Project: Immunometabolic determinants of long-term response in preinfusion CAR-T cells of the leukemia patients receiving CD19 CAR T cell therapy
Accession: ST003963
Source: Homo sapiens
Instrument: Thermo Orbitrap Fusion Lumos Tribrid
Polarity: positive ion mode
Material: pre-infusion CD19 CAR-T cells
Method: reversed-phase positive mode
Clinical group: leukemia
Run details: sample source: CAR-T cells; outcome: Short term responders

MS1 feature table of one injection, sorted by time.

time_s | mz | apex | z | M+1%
702 | 227.1040 | 3.8e5 | - | -
702 | 214.1086 | 3.7e5 | - | -
702 | 282.1462 | 3.7e5 | - | -
702 | 126.0661 | 3.7e5 | - | -
702 | 174.0771 | 3.7e5 | - | -
702 | 233.1511 | 3.4e5 | - | -
702 | 272.1620 | 3.3e5 | - | -
702 | 230.1400 | 3.2e5 | - | -
702 | 247.1302 | 3.2e5 | - | -
702 | 212.2373 | 3.1e5 | - | -
702 | 244.1306 | 3.1e5 | - | -
702 | 208.1193 | 3.0e5 | - | -
702 | 259.1667 | 2.9e5 | - | -
702 | 180.1245 | 2.8e5 | - | -
702 | 133.0759 | 2.8e5 | - | -
702 | 218.1035 | 2.7e5 | - | -
702 | 232.1194 | 2.7e5 | - | -
702 | 297.1572 | 2.7e5 | - | -
702 | 155.1291 | 2.7e5 | - | -
702 | 203.1291 | 2.6e5 | - | -
702 | 242.1399 | 2.6e5 | - | -
702 | 194.1400 | 2.6e5 | - | -
702 | 283.1416 | 2.6e5 | - | -
702 | 228.1245 | 2.5e5 | - | -
702 | 205.1196 | 2.5e5 | - | -
702 | 201.1134 | 2.5e5 | - | -
702 | 226.1088 | 2.3e5 | - | -
702 | 168.1130 | 2.3e5 | - | -
702 | 207.1240 | 2.1e5 | - | -
702 | 233.1149 | 2.1e5 | - | -
702 | 269.1509 | 2.1e5 | - | -
702 | 254.1147 | 2.1e5 | - | -
702 | 178.1339 | 2.1e5 | - | -
702 | 232.1557 | 2.1e5 | - | -
702 | 234.1351 | 2.0e5 | - | -
702 | 205.1084 | 1.9e5 | - | -
702 | 176.1182 | 1.9e5 | - | -
702 | 342.2644 | 1.8e5 | - | -
702 | 181.1449 | 1.8e5 | - | -
702 | 155.0927 | 1.8e5 | - | -
702 | 164.0818 | 1.7e5 | - | -
702 | 165.1134 | 1.3e6 | 1 | 8
702 | 138.1024 | 1.2e6 | - | -
702 | 123.0794 | 1.1e6 | - | -
702 | 179.0928 | 7.2e5 | - | -
702 | 148.0870 | 6.1e5 | - | -
702 | 134.0712 | 5.9e5 | - | -
702 | 167.0927 | 5.5e5 | - | -
702 | 125.0708 | 5.2e5 | - | -
702 | 109.0759 | 5.2e5 | - | -
702 | 179.1292 | 4.8e5 | - | -
702 | 167.1290 | 4.7e5 | - | -
702 | 165.0770 | 4.5e5 | - | -
702 | 200.0931 | 4.3e5 | - | -
702 | 135.0664 | 4.2e5 | - | -
702 | 852.2493 | 3.8e5 | 1 | 54
702 | 924.2702 | 3.7e5 | 1 | 93
702 | 162.1025 | 3.6e5 | - | -
702 | 776.2327 | 3.4e5 | 1 | 80
702 | 173.0821 | 3.3e5 | - | -
702 | 120.0556 | 3.2e5 | - | -
702 | 154.0975 | 3.1e5 | - | -
702 | 851.2521 | 3.1e5 | - | -
702 | 139.0746 | 3.1e5 | - | -
702 | 107.0603 | 3.0e5 | - | -
702 | 311.1265 | 2.9e5 | - | -
702 | 284.2404 | 2.8e5 | - | -
702 | 152.0819 | 2.6e5 | - | -
702 | 1072.3073 | 2.5e5 | - | -
702 | 484.4368 | 2.5e5 | - | -
702 | 998.2888 | 2.5e5 | - | -
702 | 108.0555 | 2.4e5 | - | -
702 | 142.0975 | 2.4e5 | - | -
702 | 160.0868 | 2.3e5 | - | -
702 | 133.0633 | 1.9e5 | - | -
702 | 142.0611 | 1.9e5 | - | -
702 | 168.0766 | 1.8e5 | - | -
703 | 854.4065 | 4.3e5 | 1 | 86
703 | 1074.3051 | 3.3e5 | 1 | 58
703 | 550.6289 | 3.3e5 | - | -
703 | 928.4251 | 3.2e5 | 1 | 87
703 | 483.4052 | 3.2e5 | 1 | 37
703 | 882.7606 | 3.1e5 | - | -
703 | 758.2222 | 2.9e5 | 1 | 76
703 | 1073.3077 | 2.8e5 | - | -
703 | 1146.3257 | 1.9e5 | 1 | 99
706 | 123.0797 | 5.8e5 | - | -
707 | 780.3879 | 4.0e5 | 1 | 73
707 | 855.7419 | 1.7e5 | - | -
707 | 325.1884 | 5.8e5 | - | -
707 | 138.1025 | 5.2e5 | - | -
707 | 309.1574 | 1.8e5 | - | -
708 | 494.8119 | 1.8e5 | - | -
709 | 565.5670 | 1.0e6 | 1 | 37
709 | 362.8999 | 2.0e5 | - | -
709 | 192.9444 | 1.8e5 | - | -
710 | 538.5391 | 6.2e5 | 1 | 24
710 | 343.1315 | 4.2e5 | - | -
710 | 475.2974 | 2.7e5 | - | -
710 | 277.9220 | 2.5e5 | - | -
